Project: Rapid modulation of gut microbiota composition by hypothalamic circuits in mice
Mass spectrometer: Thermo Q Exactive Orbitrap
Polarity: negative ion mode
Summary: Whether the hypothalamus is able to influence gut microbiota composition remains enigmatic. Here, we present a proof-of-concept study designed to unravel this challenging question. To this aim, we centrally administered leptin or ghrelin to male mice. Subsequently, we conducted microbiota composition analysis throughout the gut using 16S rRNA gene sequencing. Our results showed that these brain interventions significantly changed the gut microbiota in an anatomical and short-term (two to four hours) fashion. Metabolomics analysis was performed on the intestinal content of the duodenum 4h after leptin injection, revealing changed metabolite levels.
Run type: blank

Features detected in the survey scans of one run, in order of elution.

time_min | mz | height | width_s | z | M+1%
0.13 | 234.851 | 4.7e4 | 42 | - | -
0.18 | 174.888 | 6.2e4 | 45 | - | -
0.24 | 180.974 | 3.3e4 | 36 | - | -
0.24 | 264.880 | 2.4e4 | 29 | - | -
0.24 | 167.998 | 2.0e4 | 16 | - | -
0.29 | 191.859 | 5.5e4 | 65 | - | -
0.29 | 147.031 | 5.4e4 | 66 | - | -
0.35 | 221.903 | 2.2e5 | 62 | - | -
0.35 | 102.958 | 1.7e5 | 46 | - | -
0.35 | 137.919 | 9.7e4 | 30 | - | -
0.35 | 220.899 | 5.2e4 | 43 | - | -
0.35 | 356.942 | 4.7e4 | 43 | - | -
0.35 | 72.943 | 3.6e4 | 43 | - | -
0.35 | 174.965 | 2.6e4 | 26 | - | -
0.40 | 204.925 | 1.7e5 | 43 | - | -
0.40 | 207.919 | 7.6e4 | 43 | - | -
0.40 | 104.955 | 5.2e4 | 66 | - | -
0.40 | 172.942 | 4.7e4 | 59 | - | -
0.40 | 110.026 | 4.1e4 | 26 | - | -
0.46 | 91.000 | 1.8e5 | 33 | - | -
0.46 | 94.926 | 1.7e5 | 46 | - | -
0.46 | 206.922 | 7.7e4 | 43 | - | -
0.46 | 127.016 | 6.9e4 | 59 | - | -
0.46 | 339.927 | 5.3e4 | 43 | - | -
0.46 | 128.037 | 4.4e4 | 66 | - | -
0.46 | 112.994 | 2.5e4 | 26 | - | -
0.46 | 346.978 | 2.4e4 | 33 | - | -
0.51 | 170.945 | 8.6e4 | 43 | - | -
0.51 | 185.896 | 7.6e4 | 39 | - | -
0.51 | 305.876 | 3.5e4 | 33 | - | -
0.57 | 91.014 | 4.6e4 | 56 | - | -
0.57 | 193.880 | 1.7e4 | 23 | - | -
0.62 | 140.987 | 8.9e4 | 20 | - | -
0.62 | 177.907 | 5.6e4 | 36 | - | -
0.62 | 71.014 | 2.5e4 | 43 | - | -
0.62 | 358.938 | 2.3e4 | 23 | - | -
0.67 | 137.919 | 8.4e4 | 13 | - | -
0.67 | 85.005 | 4.8e4 | 30 | - | -
0.67 | 97.966 | 4.6e4 | 43 | - | -
0.73 | 183.005 | 1.2e5 | 30 | - | -
